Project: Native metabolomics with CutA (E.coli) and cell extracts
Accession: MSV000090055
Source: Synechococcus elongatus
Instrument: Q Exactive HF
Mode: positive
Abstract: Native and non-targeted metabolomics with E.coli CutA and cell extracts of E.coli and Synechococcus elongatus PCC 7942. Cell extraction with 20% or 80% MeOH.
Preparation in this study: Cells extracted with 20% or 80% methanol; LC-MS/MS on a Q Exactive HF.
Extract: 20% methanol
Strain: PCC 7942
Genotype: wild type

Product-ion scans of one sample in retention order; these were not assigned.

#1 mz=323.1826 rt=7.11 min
323.1833 100
305.1710 11
232.8856 6
149.0109 6
135.8382 6
70.9251 6

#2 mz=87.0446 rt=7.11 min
87.0445 72
84.0153 4
69.0705 100
59.0498 14
56.9655 25
55.0549 13
53.0028 6

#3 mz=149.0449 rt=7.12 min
149.0450 64
121.0286 25
93.0701 8
93.0541 7
93.0372 49
91.0579 100
75.0268 27
73.0473 38
65.0392 11
57.0531 7

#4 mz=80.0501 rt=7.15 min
80.0500 100
74.3531 3
53.9982 14
53.0029 74

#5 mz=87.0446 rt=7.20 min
87.0445 75
84.0153 4
75.0101 3
69.0705 100
59.0498 18
56.9654 29
55.0550 12
53.0028 7

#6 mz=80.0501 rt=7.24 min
80.0500 100
58.9858 4
53.9982 13
53.0029 81

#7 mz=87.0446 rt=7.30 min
87.0445 67
84.0155 4
69.0705 100
67.0548 3
59.0498 17
56.9654 31
55.0549 12
53.0030 5

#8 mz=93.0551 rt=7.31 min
91.0547 33
57.0342 100
53.0393 14

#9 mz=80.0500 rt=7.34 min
80.0500 100
76.5318 3
60.1809 3
53.9981 11
53.0029 70
51.0944 3

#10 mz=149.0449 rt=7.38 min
149.0449 65
121.0287 31
103.0549 8
93.0373 49
92.9759 9
91.0578 100
81.0869 9
75.0266 31
73.0474 58
65.0391 12

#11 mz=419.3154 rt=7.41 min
383.1223 5
249.2695 5
149.0234 95
85.1016 52
71.0861 100
61.9720 5
57.0706 39

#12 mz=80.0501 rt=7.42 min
80.0500 100
53.9981 11
53.0393 3
53.0029 80
52.0265 3
